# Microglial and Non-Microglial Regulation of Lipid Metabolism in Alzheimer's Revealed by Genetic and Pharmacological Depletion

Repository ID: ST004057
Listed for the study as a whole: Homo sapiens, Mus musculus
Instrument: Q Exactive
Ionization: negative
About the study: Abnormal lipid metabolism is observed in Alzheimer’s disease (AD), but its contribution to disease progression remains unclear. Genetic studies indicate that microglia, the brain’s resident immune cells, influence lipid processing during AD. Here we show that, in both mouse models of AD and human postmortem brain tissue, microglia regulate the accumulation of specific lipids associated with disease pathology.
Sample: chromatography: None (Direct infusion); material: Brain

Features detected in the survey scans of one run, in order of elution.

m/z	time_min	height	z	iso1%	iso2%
925.921	0.06	4.1e4	-	-	-
746.408	0.07	4.2e4	-	-	-
520.949	0.12	3.9e4	-	-	-
772.579	0.13	4.1e4	-	-	-
875.489	0.13	4.0e4	-	-	-
845.542	0.13	3.7e4	-	-	-
591.399	0.13	3.6e4	-	-	-
824.351	0.15	3.4e4	-	-	-
814.513	0.15	3.4e4	-	-	-
820.639	0.16	3.8e4	-	-	-
780.581	0.16	3.3e4	-	-	-
827.555	0.16	3.7e4	-	-	-
659.517	0.17	3.8e4	-	-	-
992.919	0.17	3.7e4	-	-	-
626.525	0.18	4.0e4	-	-	-
810.597	0.18	3.3e4	-	-	-
709.940	0.19	4.3e4	-	-	-
879.497	0.20	3.9e4	-	-	-
741.500	0.20	3.8e4	-	-	-
884.470	0.22	4.3e4	-	-	-
576.951	0.22	3.2e4	-	-	-
654.556	0.23	4.2e4	-	-	-
586.957	0.24	3.8e4	-	-	-
753.559	0.25	3.9e4	-	-	-
680.572	0.26	4.1e4	-	-	-
629.373	0.26	3.9e4	-	-	-
947.581	0.26	3.6e4	-	-	-
831.486	0.26	3.3e4	-	-	-
604.476	0.26	3.2e4	-	-	-
754.549	0.27	4.3e4	-	-	-
857.536	0.27	3.9e4	-	-	-
628.380	0.28	4.2e4	-	-	-
780.408	0.28	4.0e4	-	-	-
905.516	0.28	3.1e4	-	-	-
838.536	0.29	4.3e4	-	-	-
848.516	0.29	3.7e4	-	-	-
848.562	0.30	4.1e4	-	-	-
549.317	0.30	4.1e4	-	-	-
626.525	0.30	3.6e4	-	-	-
845.543	0.30	3.6e4	-	-	-
919.596	0.30	4.1e4	-	-	-
856.498	0.31	4.2e4	-	-	-
936.915	0.33	3.8e4	-	-	-
807.569	0.34	4.1e4	-	-	-
809.562	0.34	3.9e4	-	-	-
844.483	0.35	3.5e4	-	-	-
791.596	0.36	3.7e4	-	-	-
560.400	0.38	4.0e4	-	-	-
902.635	0.38	3.6e4	-	-	-
655.504	0.38	3.4e4	-	-	-
770.566	0.39	4.0e4	-	-	-
893.618	0.39	3.7e4	-	-	-
873.593	0.39	3.7e4	-	-	-
952.928	0.40	3.3e4	-	-	-
576.951	0.41	4.2e4	-	-	-
741.500	0.41	4.1e4	-	-	-
864.501	0.41	3.6e4	-	-	-
702.467	0.42	3.8e4	-	-	-
654.556	0.43	4.1e4	-	-	-
814.514	0.44	4.0e4	-	-	-
837.471	0.44	4.0e4	-	-	-
851.588	0.44	3.8e4	-	-	-
926.928	0.44	3.7e4	-	-	-
753.559	0.45	3.6e4	-	-	-
501.963	0.46	4.1e4	-	-	-
786.927	0.46	3.9e4	-	-	-
659.517	0.46	3.7e4	-	-	-
860.552	0.46	3.5e4	-	-	-
892.529	0.46	3.4e4	-	-	-
715.565	0.47	4.2e4	-	-	-
846.478	0.47	3.3e4	-	-	-
824.351	0.48	3.3e4	-	-	-
680.572	0.49	4.3e4	-	-	-
867.518	0.50	4.0e4	-	-	-
848.516	0.50	3.6e4	-	-	-
857.536	0.51	4.0e4	-	-	-
776.477	0.52	4.2e4	-	-	-
968.940	0.52	4.2e4	-	-	-
870.618	0.52	4.1e4	-	-	-
741.500	0.52	3.5e4	-	-	-
655.504	0.52	3.3e4	-	-	-
794.494	0.53	3.6e4	-	-	-
810.596	0.53	3.4e4	-	-	-
738.943	0.54	3.6e4	-	-	-
754.548	0.55	4.2e4	-	-	-
714.504	0.55	3.5e4	-	-	-
824.527	0.59	3.8e4	-	-	-
875.925	0.59	3.6e4	-	-	-
746.408	0.60	4.0e4	-	-	-
672.877	0.60	3.8e4	-	-	-
565.366	0.60	3.0e4	-	-	-
636.953	0.61	4.1e4	-	-	-
818.578	0.61	3.7e4	-	-	-
879.522	0.61	3.4e4	-	-	-
591.400	0.62	3.7e4	-	-	-
877.669	0.62	3.7e4	-	-	-
711.451	0.62	3.2e4	-	-	-
844.484	0.63	4.3e4	-	-	-
860.551	0.63	4.0e4	-	-	-
880.608	0.64	3.9e4	-	-	-
758.566	0.64	3.7e4	-	-	-
917.510	0.67	4.2e4	-	-	-
838.536	0.67	4.1e4	-	-	-
873.593	0.67	3.8e4	-	-	-
902.635	0.67	3.6e4	-	-	-
923.609	0.67	3.4e4	-	-	-
814.719	0.67	3.4e4	-	-	-
889.668	0.67	3.2e4	-	-	-
955.927	0.69	4.0e4	-	-	-
892.925	0.69	3.5e4	-	-	-
824.527	0.70	4.1e4	-	-	-
566.950	0.70	4.0e4	-	-	-
886.441	0.71	4.2e4	-	-	-
576.951	0.71	4.0e4	-	-	-
681.500	0.73	3.7e4	-	-	-
861.546	0.74	3.2e4	-	-	-
818.579	0.75	3.9e4	-	-	-
652.949	0.75	3.7e4	-	-	-
568.966	0.75	3.4e4	-	-	-
819.571	0.76	4.3e4	-	-	-
864.501	0.76	4.2e4	-	-	-
825.928	0.76	4.2e4	-	-	-
753.559	0.76	4.0e4	-	-	-
709.940	0.76	3.9e4	-	-	-
910.934	0.76	3.6e4	-	-	-
902.635	0.76	3.5e4	-	-	-
685.588	0.76	3.4e4	-	-	-
641.525	0.76	3.1e4	-	-	-
715.565	0.77	4.3e4	-	-	-
893.617	0.77	4.0e4	-	-	-
955.927	0.77	3.3e4	-	-	-
860.937	0.79	3.8e4	-	-	-
536.960	0.80	3.3e4	-	-	-
570.946	0.81	4.0e4	-	-	-
838.520	0.81	3.9e4	-	-	-
843.590	0.81	3.4e4	-	-	-
626.525	0.82	4.2e4	-	-	-
876.482	0.82	4.0e4	-	-	-
867.518	0.82	3.8e4	-	-	-
566.951	0.82	3.1e4	-	-	-
903.520	0.83	3.8e4	-	-	-
851.521	0.83	3.6e4	-	-	-
681.500	0.84	4.2e4	-	-	-
807.570	0.84	3.8e4	-	-	-
736.947	0.84	3.2e4	-	-	-
809.562	0.84	4.0e4	-	-	-
628.379	0.84	3.5e4	-	-	-
846.478	0.84	3.3e4	-	-	-
856.496	0.85	4.3e4	-	-	-
775.931	0.85	4.2e4	-	-	-
758.566	0.85	4.2e4	-	-	-
659.517	0.85	3.9e4	-	-	-
988.924	0.85	3.9e4	-	-	-
520.949	0.85	3.3e4	-	-	-
738.943	0.86	3.9e4	-	-	-
826.348	0.87	3.2e4	-	-	-
851.522	0.88	4.1e4	1	80	-
760.484	0.90	4.2e4	-	-	-
675.938	0.90	3.9e4	-	-	-
958.917	0.91	3.9e4	-	-	-
654.556	0.92	3.8e4	-	-	-
806.498	0.93	4.2e4	-	-	-
709.940	0.93	4.1e4	-	-	-
843.590	0.93	3.1e4	-	-	-
590.498	0.94	4.3e4	-	-	-
818.579	0.94	4.2e4	-	-	-
718.535	0.94	4.0e4	-	-	-
844.483	0.94	3.2e4	-	-	-
910.934	0.94	3.1e4	-	-	-
851.609	0.95	4.3e4	-	-	-
619.285	0.96	4.2e4	-	-	-
917.510	0.96	3.3e4	-	-	-
626.948	0.97	3.7e4	-	-	-
735.470	0.97	3.4e4	-	-	-
509.373	0.98	3.3e4	-	-	-
770.566	0.98	3.8e4	-	-	-
807.675	0.98	3.6e4	-	-	-
702.540	0.98	3.1e4	-	-	-
934.937	1.01	3.6e4	-	-	-
738.536	1.03	3.6e4	-	-	-
843.590	1.04	3.9e4	-	-	-
903.520	1.04	3.1e4	-	-	-
659.517	1.04	3.0e4	-	-	-
893.616	1.05	4.3e4	-	-	-
987.916	1.05	4.1e4	-	-	-
536.960	1.05	3.8e4	-	-	-
628.380	1.05	3.3e4	-	-	-
884.470	1.05	3.2e4	-	-	-
890.681	1.05	3.0e4	-	-	-
844.484	1.05	2.7e4	-	-	-
567.443	1.05	3.9e4	-	-	-
955.927	1.05	3.7e4	-	-	-
822.479	1.05	3.1e4	-	-	-
819.571	1.06	3.3e4	-	-	-
732.551	1.06	3.3e4	-	-	-
889.668	1.07	4.1e4	-	-	-
917.511	1.07	3.9e4	-	-	-
772.580	1.07	3.7e4	-	-	-
838.520	1.07	3.7e4	-	-	-
824.527	1.07	3.3e4	-	-	-
